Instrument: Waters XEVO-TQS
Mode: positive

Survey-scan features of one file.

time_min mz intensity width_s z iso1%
9.44 759.083 2.5e7 19 - -
9.44 758.251 2.5e7 16 - -
9.44 757.483 2.4e7 19 - -
9.44 758.891 2.4e7 22 - -
9.44 758.699 2.4e7 19 - -
9.44 758.571 2.4e7 16 - -
9.44 758.443 2.3e7 22 - -
9.44 759.531 2.3e7 16 - -
9.44 757.547 2.3e7 19 - -
9.44 758.507 2.2e7 19 - -
9.44 759.787 2.2e7 19 - -
9.44 759.467 2.2e7 19 - -
9.44 759.211 2.2e7 19 - -
9.44 758.763 2.2e7 28 - -
9.44 759.403 2.2e7 19 - -
9.44 759.147 2.1e7 25 - -
9.44 758.635 2.1e7 16 - -
9.44 759.275 2.0e7 19 - -
9.44 759.339 2.0e7 19 - -
9.44 759.979 2.0e7 16 - -
9.44 759.723 1.9e7 19 - -
9.44 759.595 1.9e7 19 - -
9.44 759.659 1.8e7 19 - -
9.44 757.419 1.8e7 19 - -
9.44 760.043 1.8e7 19 - -
9.44 759.915 1.8e7 22 - -
9.44 760.171 1.8e7 16 - -
9.44 759.851 1.7e7 19 - -
9.44 760.235 1.7e7 19 - -
9.44 760.107 1.6e7 25 - -
9.44 760.363 1.6e7 16 - -
9.44 760.299 1.4e7 22 - -
9.44 798.639 1.1e7 440 - -
9.44 760.619 1.1e7 13 - -
9.44 798.575 1.1e7 471 - -
9.44 799.023 1.0e7 22 - -
9.44 798.959 9.2e6 16 - -
9.44 798.703 9.2e6 16 - -
9.44 487.941 7.6e6 16 - -
9.55 831.730 1.4e7 13 - -
9.55 831.858 1.3e7 13 - -
9.55 542.414 1.3e7 19 - -
9.55 831.922 1.2e7 13 - -
9.55 832.178 1.2e7 13 - -
9.55 832.818 1.2e7 13 - -
9.55 831.794 1.2e7 13 - -
9.55 542.286 1.2e7 16 - -
9.55 516.746 1.1e7 16 - -
9.55 542.158 1.0e7 16 - -
9.55 542.542 1.0e7 22 - -
9.55 542.670 9.0e6 16 - -
9.60 831.986 1.3e7 16 - -
9.60 831.602 1.2e7 13 - -
9.60 832.114 1.1e7 13 - -
9.60 832.306 1.1e7 13 - -
9.60 542.350 1.1e7 25 - -
9.60 542.094 1.0e7 16 - -
9.65 832.498 1.0e7 13 - -
9.70 570.323 2.6e7 32 - -
9.70 570.259 2.4e7 28 - -
9.70 570.579 2.3e7 35 - -
9.70 570.515 2.2e7 32 - -
9.70 570.131 2.2e7 35 - -
9.70 570.451 2.1e7 35 - -
9.70 570.387 2.1e7 44 - -
9.70 570.195 2.0e7 41 - -
9.70 570.067 1.8e7 41 - -
9.70 570.643 1.8e7 44 - -
9.70 570.003 1.7e7 54 - -
9.70 570.771 1.5e7 38 - -
9.70 571.283 1.4e7 16 - -
9.70 570.835 1.3e7 22 - -
9.70 570.899 1.3e7 25 - -
9.70 569.875 1.2e7 19 - -
9.70 570.963 1.1e7 22 - -
9.70 571.155 1.1e7 16 - -
9.70 388.528 8.4e6 38 - -
9.76 570.707 1.7e7 38 - -
9.76 569.939 1.4e7 25 - -
9.76 571.411 1.1e7 25 - -
9.86 711.270 1.0e7 25 - -
9.91 752.362 1.2e7 494 - -
9.91 752.426 1.1e7 73 - -
10.02 709.477 1.1e7 130 - -
10.02 753.706 8.9e6 35 - -
10.07 754.602 1.0e7 60 - -
10.07 610.137 1.0e7 95 - -
10.07 540.110 9.5e6 32 - -
10.07 711.206 9.0e6 54 - -
10.13 496.326 1.1e7 76 - -
10.13 609.881 1.1e7 104 - -
10.13 609.753 1.0e7 98 - -
10.13 610.265 1.0e7 19 - -
10.13 685.091 9.0e6 28 - -
10.18 794.159 1.4e7 19 - -
10.18 754.538 1.2e7 142 - -
10.18 794.094 1.0e7 19 - -
10.18 609.817 1.0e7 89 - -
10.18 578.708 1.0e7 130 - -
10.18 794.351 9.8e6 32 - -
10.18 460.287 9.5e6 28 - -
10.23 794.543 1.3e7 32 - -
10.23 794.478 1.3e7 28 - -
10.23 794.607 1.3e7 16 - -
10.23 794.222 1.2e7 28 - -
10.23 609.945 1.2e7 104 - -
10.23 794.735 1.1e7 16 - -
10.23 820.593 1.0e7 19 - -
10.28 808.560 1.3e7 28 - -
10.28 794.286 1.3e7 28 - -
10.28 794.414 1.2e7 28 - -
10.28 820.273 1.2e7 32 - -
10.28 808.176 1.1e7 32 - -
10.28 820.145 1.1e7 16 - -
10.28 794.030 1.1e7 22 - -
10.28 820.849 1.0e7 19 - -
10.28 820.017 9.5e6 19 - -
10.28 754.666 9.3e6 47 - -
10.34 820.401 1.4e7 25 - -
10.34 822.385 1.4e7 44 - -
10.34 820.465 1.4e7 25 - -
10.34 820.337 1.3e7 22 - -
10.34 820.081 1.3e7 25 - -
10.34 820.529 1.2e7 25 - -
10.34 820.209 1.2e7 25 - -
10.34 822.129 1.2e7 41 - -
10.34 808.240 1.2e7 28 - -
10.34 808.432 1.1e7 22 - -
10.34 797.999 1.1e7 218 - -
10.34 808.048 1.1e7 25 - -
10.34 808.688 1.0e7 32 - -
10.34 820.657 1.0e7 25 - -
10.39 822.641 1.3e7 32 - -
10.39 822.449 1.3e7 28 - -
10.39 822.577 1.1e7 44 - -
10.39 822.001 1.1e7 32 - -
10.39 518.154 9.5e6 54 - -
10.39 496.454 9.2e6 32 - -
10.44 808.496 1.0e7 32 - -
10.44 577.620 1.0e7 98 - -
10.44 628.379 9.2e6 95 - -
10.44 822.897 9.1e6 32 - -
10.44 562.578 8.7e6 44 - -
10.49 808.368 1.1e7 32 - -
10.55 496.262 1.1e7 73 - -
10.55 711.334 9.0e6 28 - -
10.60 822.321 1.3e7 32 - -
10.60 798.063 1.2e7 655 - -
10.60 822.065 1.2e7 35 - -
10.60 797.743 1.2e7 63 - -
10.60 518.090 1.0e7 44 - -
10.65 822.193 1.2e7 44 - -
10.65 822.513 1.2e7 41 - -
10.65 610.009 1.1e7 101 - -
10.65 610.073 1.0e7 108 - -
10.65 798.639 8.8e6 44 - -
10.71 822.257 1.2e7 51 - -
10.71 622.682 1.1e7 95 - -
10.71 822.769 1.0e7 22 - -
10.71 798.575 9.8e6 25 - -
10.71 570.643 9.2e6 13 - -
10.71 430.265 8.7e6 25 - -
10.76 325.921 1.0e7 79 - -
10.76 534.669 9.5e6 101 - -
10.81 528.140 8.6e6 120 - -
10.81 334.820 8.5e6 28 - -
10.86 606.104 9.8e6 92 - -
10.86 445.693 9.0e6 25 - -
10.92 797.871 1.2e7 117 - -
10.92 797.807 1.0e7 95 - -
10.92 487.941 9.8e6 51 - -
10.92 490.629 8.3e6 35 - -
10.97 562.513 1.3e7 240 - -
10.97 562.449 1.2e7 221 - -
10.97 518.026 9.6e6 44 - -
11.02 325.985 1.4e7 218 - -
11.02 561.937 9.5e6 44 - -
11.02 609.625 9.3e6 25 - -
11.02 606.168 8.8e6 44 - -
11.07 606.616 8.3e6 22 - -
11.13 562.129 1.1e7 146 - -
11.13 583.893 1.1e7 38 - -
11.13 570.451 9.2e6 25 - -
11.13 711.334 8.8e6 25 - -
11.18 584.021 1.0e7 85 - -
11.18 753.706 8.2e6 22 - -
11.23 628.251 7.9e6 19 - -
11.29 518.538 1.0e7 32 - -
11.29 628.315 1.0e7 95 - -
11.39 570.323 9.8e6 32 - -
11.39 326.626 9.5e6 108 - -
11.39 430.393 7.7e6 13 - -
11.44 606.360 1.3e7 240 - -
11.44 540.686 9.8e6 32 - -
11.44 562.578 8.8e6 19 - -
11.44 516.746 7.8e6 41 - -
11.50 496.326 9.4e6 38 - -
11.50 430.265 8.5e6 38 - -
11.50 628.635 8.5e6 38 - -
11.50 239.754 8.2e6 44 - -
11.60 240.586 8.4e6 35 - -
11.60 488.133 7.9e6 41 - -
11.76 460.608 8.9e6 89 - -
11.76 528.652 7.4e6 32 - -
11.87 628.571 8.7e6 60 - -
11.92 584.789 8.9e6 28 - -
11.97 473.922 9.9e6 70 - -
11.97 387.824 9.5e6 44 - -
11.97 628.699 8.8e6 32 - -
11.97 628.187 7.7e6 16 - -
12.02 473.986 9.6e6 19 - -
12.02 584.981 8.6e6 28 - -
12.02 496.518 8.1e6 16 - -
12.08 488.005 8.2e6 32 - -
12.13 518.538 1.1e7 57 - -
12.13 518.090 9.6e6 60 - -
12.13 577.620 9.1e6 47 - -
12.13 540.942 8.3e6 35 - -
12.18 496.454 1.0e7 82 - -
12.18 562.578 8.5e6 66 - -
12.23 359.594 1.1e7 41 - -
12.29 180.663 1.5e7 177 - -
12.29 325.857 8.3e6 22 - -
12.34 139.561 1.4e7 177 - -
12.34 518.218 1.2e7 282 - -
12.34 528.012 8.8e6 41 - -
12.34 752.362 8.0e6 13 - -
12.39 140.329 1.4e7 158 - -
12.39 570.515 1.1e7 54 - -
12.39 598.999 8.5e6 38 - -
12.45 181.303 1.5e7 136 - -
12.45 666.656 8.6e6 54 - -
12.55 180.599 1.2e7 152 - -
12.55 528.076 1.1e7 19 - -
12.55 622.682 1.0e7 32 - -
12.55 181.367 9.8e6 63 - -
12.60 562.065 9.0e6 16 - -
12.60 562.001 8.3e6 28 - -
12.60 599.255 8.3e6 35 - -
12.66 487.941 8.8e6 70 - -
12.66 753.770 8.3e6 41 - -
12.71 798.447 8.9e6 54 - -
12.76 797.871 9.3e6 38 - -
12.76 570.195 9.1e6 25 - -
12.81 474.562 9.3e6 108 - -
12.81 518.410 9.1e6 51 - -
12.81 528.588 9.1e6 127 - -
12.87 540.686 1.0e7 114 - -
12.87 570.451 9.5e6 60 - -
12.87 711.270 8.4e6 73 - -
12.92 584.661 1.0e7 57 - -
12.92 606.104 9.5e6 25 - -
12.97 606.296 1.2e7 199 - -
12.97 628.571 1.1e7 60 - -
12.97 628.635 1.0e7 76 - -
12.97 666.656 9.9e6 25 - -
13.03 460.543 9.7e6 218 - -
13.03 533.645 9.6e6 79 - -
13.03 473.922 8.8e6 38 - -
13.08 496.326 1.0e7 104 - -
13.08 473.986 9.7e6 32 - -
13.08 325.921 9.6e6 158 - -
13.08 606.552 9.5e6 41 - -
13.08 528.652 8.9e6 28 - -
13.08 539.854 8.6e6 82 - -
13.13 540.046 1.0e7 70 - -
13.13 753.770 9.1e6 41 - -
13.13 606.040 8.0e6 38 - -
13.24 584.917 1.0e7 51 - -
13.29 539.982 9.0e6 174 - -
13.29 540.814 8.3e6 44 - -
13.29 387.824 8.3e6 28 - -
13.29 539.790 8.1e6 28 - -
13.34 798.191 1.0e7 89 - -
13.39 570.195 1.0e7 51 - -
13.45 555.152 8.4e6 28 - -
13.50 496.454 9.1e6 54 - -
13.55 490.565 1.0e7 127 - -
13.55 516.746 8.0e6 13 - -
13.61 562.065 1.1e7 89 - -
13.66 628.443 9.8e6 190 - -
13.66 528.140 9.1e6 60 - -
13.66 584.981 9.1e6 51 - -
13.66 517.962 8.5e6 28 - -
13.66 797.999 8.3e6 57 - -
13.71 540.046 9.5e6 38 - -
13.71 554.832 9.1e6 28 - -
13.76 628.379 1.1e7 101 - -
13.76 540.558 1.1e7 266 - -
13.82 666.656 9.6e6 57 - -
13.82 622.682 8.6e6 35 - -
13.87 359.594 7.5e6 35 - -
13.92 562.578 1.2e7 22 - -
13.92 628.315 1.1e7 111 - -
13.92 474.050 9.1e6 117 - -
13.97 584.853 9.7e6 25 - -
13.97 496.198 9.2e6 161 - -
14.03 430.201 1.0e7 19 - -
14.03 488.133 7.9e6 41 - -
14.03 540.878 7.9e6 25 - -
14.08 518.090 9.6e6 51 - -
14.08 430.137 8.6e6 38 - -
14.08 562.001 8.4e6 47 - -
14.13 496.326 9.2e6 38 - -
14.19 539.918 8.5e6 66 - -
14.24 488.005 1.0e7 60 - -
14.24 496.390 1.0e7 22 - -
14.24 583.893 8.5e6 25 - -
14.34 752.362 9.0e6 85 - -
14.40 561.937 8.6e6 32 - -
14.40 797.871 8.3e6 19 - -
14.45 496.134 1.0e7 28 - -
14.45 460.608 1.0e7 89 - -
14.50 797.935 8.4e6 25 - -
14.55 628.635 1.0e7 19 - -
14.55 181.303 8.1e6 28 - -
14.61 606.488 9.1e6 82 - -
14.61 599.063 9.0e6 32 - -
14.66 516.682 9.4e6 70 - -
14.66 240.586 8.9e6 44 - -
